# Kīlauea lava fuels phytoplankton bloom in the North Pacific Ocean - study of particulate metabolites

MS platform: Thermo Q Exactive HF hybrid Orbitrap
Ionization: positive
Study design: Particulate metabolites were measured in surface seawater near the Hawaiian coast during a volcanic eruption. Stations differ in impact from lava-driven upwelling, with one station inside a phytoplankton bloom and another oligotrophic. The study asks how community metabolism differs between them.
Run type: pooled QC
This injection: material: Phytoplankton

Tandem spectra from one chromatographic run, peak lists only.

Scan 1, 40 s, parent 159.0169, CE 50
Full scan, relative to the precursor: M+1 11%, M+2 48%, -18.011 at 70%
- pic 58.9541 / 25
- pic 99.9803 / 11
- pic 117.9907 / 81
- pic 136.0010 / 100

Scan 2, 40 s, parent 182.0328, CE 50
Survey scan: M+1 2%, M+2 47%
- pic 58.9541 / 14
- pic 99.9802 / 13
- pic 117.9907 / 92
- pic 136.0011 / 100

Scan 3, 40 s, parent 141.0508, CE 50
- pic 58.9541 / 66
- pic 80.9484 / 7
- pic 82.9455 / 6
- pic 99.9803 / 10
- pic 117.9907 / 74
- pic 136.0010 / 100

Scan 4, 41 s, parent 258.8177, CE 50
- pic 80.9484 / 98
- pic 82.9455 / 100

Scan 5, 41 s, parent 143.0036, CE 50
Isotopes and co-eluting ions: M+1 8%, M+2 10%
- pic 58.9541 / 6
- pic 59.9549 / 18
- pic 60.9512 / 68
- pic 82.9455 / 11
- pic 101.9774 / 9
- pic 118.9913 / 16
- pic 119.9879 / 81
- pic 137.0017 / 19
- pic 137.9982 / 100

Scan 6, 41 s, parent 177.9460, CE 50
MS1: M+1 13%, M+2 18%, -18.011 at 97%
- pic 64.0165 / 5
- pic 76.9286 / 5
- pic 80.9484 / 100
- pic 82.9455 / 38
- pic 136.0010 / 7
- pic 154.0117 / 14

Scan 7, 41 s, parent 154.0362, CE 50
- pic 70.9804 / 16
- pic 84.0119 / 16
- pic 88.9908 / 37
- pic 102.0223 / 100
- pic 107.0012 / 82
- pic 112.0066 / 8
- pic 120.0327 / 53
- pic 125.0116 / 21
- pic 130.0169 / 75
- pic 148.0274 / 21

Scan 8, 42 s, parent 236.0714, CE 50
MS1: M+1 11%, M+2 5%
- pic 58.0659 / 7
- pic 80.9484 / 100
- pic 82.9455 / 32
- pic 98.9193 / 15
- pic 211.9524 / 6
- pic 212.9488 / 6

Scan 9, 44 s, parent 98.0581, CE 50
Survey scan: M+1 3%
- pic 56.9655 / 100
- pic 68.0501 / 4
- pic 83.0347 / 12
- pic 98.0581 / 60

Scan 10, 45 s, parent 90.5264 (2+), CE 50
- pic 56.9655 / 100
- pic 58.5053 / 7
- pic 67.5106 / 30
- pic 76.5158 / 24
- pic 79.0185 / 26
- pic 88.0237 / 22

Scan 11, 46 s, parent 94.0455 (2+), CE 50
- pic 71.0297 / 100
- pic 75.9955 / 4
- pic 80.0350 / 29

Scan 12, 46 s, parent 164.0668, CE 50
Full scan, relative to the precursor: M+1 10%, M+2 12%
- pic 82.0144 / 25
- pic 100.0248 / 100
- pic 118.0351 / 39
- pic 121.9853 / 10
- pic 139.9957 / 8

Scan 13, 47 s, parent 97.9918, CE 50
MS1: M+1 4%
- pic 56.9655 / 100

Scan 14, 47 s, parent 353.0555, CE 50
- pic 80.9484 / 55
- pic 82.9455 / 26
- pic 97.0289 / 13
- pic 141.0469 / 100
- pic 164.9205 / 5

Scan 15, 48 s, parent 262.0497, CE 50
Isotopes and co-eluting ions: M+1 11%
- pic 80.9485 / 37
- pic 82.9455 / 70
- pic 84.9603 / 66
- pic 102.9707 / 15
- pic 214.9034 / 12
- pic 216.0175 / 66
- pic 232.9139 / 7
- pic 234.0280 / 100
- pic 239.0336 / 8
- pic 257.0446 / 5

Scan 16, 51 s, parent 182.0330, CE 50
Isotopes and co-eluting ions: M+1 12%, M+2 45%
- pic 58.9541 / 20
- pic 99.9803 / 12
- pic 117.9907 / 86
- pic 136.0011 / 100
- pic 140.0454 / 6
- pic 141.0295 / 5

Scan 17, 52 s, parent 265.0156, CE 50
- pic 80.9485 / 100
- pic 82.9455 / 30
- pic 84.9603 / 78
- pic 164.9207 / 19
- pic 190.9887 / 59
- pic 218.0144 / 51
- pic 218.9836 / 83
- pic 230.9335 / 18
- pic 236.0251 / 93
- pic 258.9285 / 20

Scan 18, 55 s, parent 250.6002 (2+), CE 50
- pic 80.9485 / 66
- pic 81.0341 / 73
- pic 84.9603 / 70
- pic 123.0793 / 63
- pic 124.0871 / 47
- pic 127.0326 / 100
- pic 128.0404 / 96
- pic 145.0319 / 80
- pic 217.1855 / 43
- pic 228.0130 / 54

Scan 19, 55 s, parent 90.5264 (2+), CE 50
- pic 56.9655 / 100
- pic 58.5053 / 7
- pic 67.5105 / 33
- pic 76.5158 / 22
- pic 79.0184 / 26
- pic 87.0046 / 14
- pic 88.0237 / 23
- pic 113.9639 / 10
- pic 131.9743 / 5

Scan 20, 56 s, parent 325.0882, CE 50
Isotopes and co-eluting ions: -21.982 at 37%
- pic 80.9484 / 100
- pic 82.9455 / 17
- pic 84.9604 / 12
- pic 164.9206 / 14
- pic 174.0386 / 21
- pic 216.1478 / 92
- pic 216.1611 / 48
- pic 218.0152 / 11
- pic 221.9310 / 16
- pic 235.0289 / 14

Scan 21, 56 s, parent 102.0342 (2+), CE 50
- pic 55.0550 / 53
- pic 56.9655 / 100
- pic 59.0499 / 24
- pic 60.9512 / 28
- pic 60.9584 / 51
- pic 74.0607 / 83
- pic 76.5157 / 21
- pic 79.0184 / 82
- pic 88.0237 / 69
- pic 97.0081 / 82

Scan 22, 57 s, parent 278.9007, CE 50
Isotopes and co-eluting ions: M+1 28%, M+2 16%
- pic 56.9655 / 11
- pic 80.9484 / 36
- pic 84.9603 / 16
- pic 99.0443 / 8
- pic 149.0233 / 8
- pic 164.9205 / 100
- pic 196.9657 / 7
- pic 231.9949 / 51
- pic 245.0370 / 21
- pic 250.0056 / 58

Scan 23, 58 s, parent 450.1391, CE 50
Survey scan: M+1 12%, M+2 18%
- pic 80.9485 / 77
- pic 82.9455 / 29
- pic 165.0643 / 81
- pic 178.0724 / 67
- pic 192.0885 / 32
- pic 194.0670 / 100
- pic 220.0293 / 78
- pic 220.0422 / 34
- pic 220.0831 / 79
- pic 238.0934 / 58

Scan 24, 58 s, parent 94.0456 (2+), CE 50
- pic 71.0297 / 100
- pic 80.0350 / 30

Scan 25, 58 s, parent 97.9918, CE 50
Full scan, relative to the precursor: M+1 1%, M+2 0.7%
- pic 56.9655 / 100

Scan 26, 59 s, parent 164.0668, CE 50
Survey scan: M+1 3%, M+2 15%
- pic 82.0144 / 18
- pic 100.0248 / 100
- pic 118.0352 / 51
- pic 121.9853 / 5
- pic 139.9957 / 6

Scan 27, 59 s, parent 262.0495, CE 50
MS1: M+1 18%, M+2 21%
- pic 80.9483 / 5
- pic 84.9603 / 34
- pic 86.0970 / 26
- pic 102.9706 / 6
- pic 170.0661 / 5
- pic 214.9037 / 5
- pic 216.0175 / 59
- pic 234.0280 / 100
- pic 239.0333 / 9
- pic 257.0443 / 6

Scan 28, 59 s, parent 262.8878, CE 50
- pic 84.9603 / 27
- pic 164.9206 / 13
- pic 170.0663 / 5
- pic 215.9155 / 18
- pic 216.0176 / 62
- pic 217.0187 / 9
- pic 221.9307 / 9
- pic 234.0281 / 100
- pic 235.0296 / 13
- pic 239.0337 / 9

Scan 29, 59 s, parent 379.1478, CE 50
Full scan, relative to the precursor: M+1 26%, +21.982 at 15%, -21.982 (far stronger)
- pic 80.9484 / 100
- pic 82.9454 / 28
- pic 112.8728 / 12
- pic 129.0009 / 11
- pic 136.0950 / 12
- pic 164.0079 / 13
- pic 164.9201 / 15
- pic 220.0986 / 84
- pic 264.7643 / 11

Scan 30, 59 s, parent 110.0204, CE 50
- pic 67.0549 / 5
- pic 68.9828 / 23
- pic 82.0144 / 12
- pic 86.9933 / 51
- pic 100.0248 / 55
- pic 105.0036 / 100

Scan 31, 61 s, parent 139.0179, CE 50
- pic 93.0453 / 9
- pic 121.0399 / 100

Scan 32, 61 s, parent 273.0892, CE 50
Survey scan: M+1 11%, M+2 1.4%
- pic 141.0469 / 100

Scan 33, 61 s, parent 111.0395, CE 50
- pic 68.9828 / 24
- pic 82.0144 / 13
- pic 86.9932 / 56
- pic 87.9940 / 7
- pic 100.0248 / 57
- pic 101.0254 / 9
- pic 105.0036 / 100
- pic 106.0043 / 14

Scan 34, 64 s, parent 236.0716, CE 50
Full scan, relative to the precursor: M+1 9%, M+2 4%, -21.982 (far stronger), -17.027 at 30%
- pic 57.0707 / 44
- pic 80.9485 / 61
- pic 82.9455 / 26
- pic 84.9602 / 100
- pic 102.9708 / 23
- pic 113.9641 / 65
- pic 131.9743 / 43
- pic 192.9777 / 28
- pic 211.9535 / 23
- pic 230.9501 / 26

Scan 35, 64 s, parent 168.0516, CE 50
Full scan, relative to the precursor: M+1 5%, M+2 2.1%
- pic 84.9603 / 100
- pic 102.9707 / 18
- pic 112.0621 / 18
- pic 120.9810 / 5
- pic 123.0303 / 8
- pic 140.0567 / 68
- pic 168.0516 / 56

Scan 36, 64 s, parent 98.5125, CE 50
- pic 56.9655 / 100
- pic 87.0046 / 23

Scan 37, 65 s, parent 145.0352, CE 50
- pic 62.9298 / 36
- pic 84.9602 / 13
- pic 97.0080 / 11
- pic 121.9663 / 100
- pic 122.0194 / 67
- pic 139.9957 / 5

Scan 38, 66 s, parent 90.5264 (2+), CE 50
- pic 56.9655 / 100
- pic 58.5053 / 6
- pic 67.5105 / 34
- pic 76.5158 / 23
- pic 79.0184 / 27
- pic 87.0046 / 23
- pic 88.0237 / 19
- pic 113.9639 / 13
- pic 131.9743 / 8

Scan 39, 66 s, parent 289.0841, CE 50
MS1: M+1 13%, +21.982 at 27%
- pic 72.0813 / 4
- pic 80.9484 / 5
- pic 84.9603 / 7
- pic 156.0446 / 4
- pic 157.0418 / 100
- pic 220.8613 / 9
- pic 242.9505 / 10
- pic 260.9613 / 5

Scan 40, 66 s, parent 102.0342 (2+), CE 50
- pic 55.0550 / 31
- pic 56.9655 / 70
- pic 60.9584 / 39
- pic 67.5106 / 19
- pic 74.0607 / 50
- pic 78.9977 / 24
- pic 79.0185 / 71
- pic 88.0237 / 58
- pic 97.0081 / 100
- pic 120.0238 / 24

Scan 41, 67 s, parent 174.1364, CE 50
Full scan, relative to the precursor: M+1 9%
- pic 90.9037 / 16
- pic 127.1249 / 26
- pic 128.1311 / 100
- pic 149.9404 / 10

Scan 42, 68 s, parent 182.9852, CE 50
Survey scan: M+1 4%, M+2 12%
- pic 56.9429 / 12
- pic 58.9540 / 7
- pic 72.9378 / 25
- pic 90.9482 / 15
- pic 91.0548 / 5
- pic 93.0370 / 8
- pic 113.9639 / 100
- pic 117.9907 / 37
- pic 131.9743 / 49
- pic 136.0010 / 40

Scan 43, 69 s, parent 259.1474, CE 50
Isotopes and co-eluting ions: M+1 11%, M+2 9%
- pic 56.9656 / 24
- pic 80.9485 / 87
- pic 82.9456 / 38
- pic 84.9601 / 100
- pic 102.9709 / 18
- pic 128.1472 / 14
- pic 188.8397 / 14
- pic 211.9531 / 36
- pic 212.9493 / 38
- pic 217.9777 / 16

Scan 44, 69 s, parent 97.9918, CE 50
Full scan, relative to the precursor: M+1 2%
- pic 56.9655 / 100

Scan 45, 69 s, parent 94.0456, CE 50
- pic 62.0245 / 4
- pic 71.0298 / 100
- pic 80.0350 / 26

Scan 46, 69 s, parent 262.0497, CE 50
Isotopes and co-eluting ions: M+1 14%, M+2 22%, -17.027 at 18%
- pic 84.0449 / 6
- pic 84.9602 / 32
- pic 86.0970 / 4
- pic 102.9707 / 5
- pic 170.0662 / 5
- pic 216.0175 / 65
- pic 234.0279 / 100
- pic 239.0328 / 9
- pic 257.0441 / 7

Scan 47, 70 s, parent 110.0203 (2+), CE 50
- pic 67.0550 / 7
- pic 68.9828 / 23
- pic 82.0144 / 14
- pic 86.9933 / 52
- pic 87.0046 / 8
- pic 100.0248 / 69
- pic 105.0036 / 100
- pic 118.0352 / 30
- pic 123.0140 / 23
- pic 128.0194 / 12

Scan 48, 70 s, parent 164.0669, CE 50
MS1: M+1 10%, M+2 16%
- pic 82.0144 / 16
- pic 100.0248 / 100
- pic 105.0340 / 7
- pic 118.0352 / 55
- pic 121.9854 / 7
- pic 139.9958 / 8
- pic 145.0650 / 6
- pic 146.0544 / 5

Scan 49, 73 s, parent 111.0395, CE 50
- pic 68.9829 / 25
- pic 82.0144 / 12
- pic 86.9933 / 51
- pic 87.9941 / 6
- pic 88.0048 / 4
- pic 100.0248 / 54
- pic 101.0254 / 7
- pic 105.0037 / 100
- pic 106.0043 / 15

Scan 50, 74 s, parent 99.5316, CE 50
- pic 56.9655 / 12
- pic 57.0455 / 16
- pic 71.0498 / 7
- pic 77.9993 / 6
- pic 87.0046 / 100
- pic 88.0048 / 26
- pic 96.0098 / 13
- pic 97.0100 / 19

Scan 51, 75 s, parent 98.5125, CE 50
- pic 56.9655 / 100
- pic 87.0046 / 26

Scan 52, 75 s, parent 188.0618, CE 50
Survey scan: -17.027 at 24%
- pic 55.9351 / 100
- pic 57.0707 / 26
- pic 90.9482 / 60
- pic 105.9352 / 21
- pic 113.9640 / 22
- pic 118.9677 / 15
- pic 123.9456 / 16
- pic 128.9509 / 15
- pic 135.9455 / 18
- pic 136.9532 / 15

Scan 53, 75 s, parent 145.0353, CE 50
- pic 62.9298 / 40
- pic 84.9603 / 13
- pic 97.0080 / 13
- pic 103.9560 / 4
- pic 116.9722 / 5
- pic 121.9664 / 100
- pic 122.0195 / 73

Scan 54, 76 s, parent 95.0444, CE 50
- pic 67.0549 / 6
- pic 71.0297 / 100
- pic 72.0285 / 12
- pic 80.0350 / 25
- pic 81.0338 / 4

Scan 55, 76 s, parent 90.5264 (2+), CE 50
- pic 56.9655 / 100
- pic 58.5053 / 5
- pic 67.5106 / 30
- pic 76.5158 / 22
- pic 79.0185 / 26
- pic 87.0046 / 21
- pic 88.0237 / 22
- pic 113.9640 / 13
- pic 131.9743 / 8

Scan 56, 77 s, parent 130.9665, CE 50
- pic 71.9300 / 30
- pic 72.9377 / 7
- pic 78.9976 / 14
- pic 88.9531 / 9
- pic 89.9404 / 24
- pic 97.0080 / 100
- pic 107.9508 / 24
- pic 120.0238 / 19
- pic 125.9611 / 27
- pic 130.9664 / 7

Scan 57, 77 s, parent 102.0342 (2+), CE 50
- pic 55.0550 / 24
- pic 56.9655 / 46
- pic 57.0706 / 20
- pic 60.9585 / 28
- pic 67.5106 / 17
- pic 74.0607 / 35
- pic 78.9977 / 18
- pic 79.0184 / 51
- pic 88.0237 / 38
- pic 97.0080 / 100

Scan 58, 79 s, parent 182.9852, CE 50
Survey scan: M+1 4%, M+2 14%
- pic 56.9430 / 13
- pic 58.9541 / 6
- pic 72.9378 / 31
- pic 90.9482 / 15
- pic 91.0548 / 7
- pic 93.0370 / 8
- pic 113.9639 / 100
- pic 117.9907 / 27
- pic 131.9743 / 53
- pic 136.0010 / 32

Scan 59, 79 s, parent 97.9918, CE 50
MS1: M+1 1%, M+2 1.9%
- pic 56.9655 / 100

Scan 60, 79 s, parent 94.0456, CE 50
- pic 71.0297 / 100
- pic 80.0350 / 24
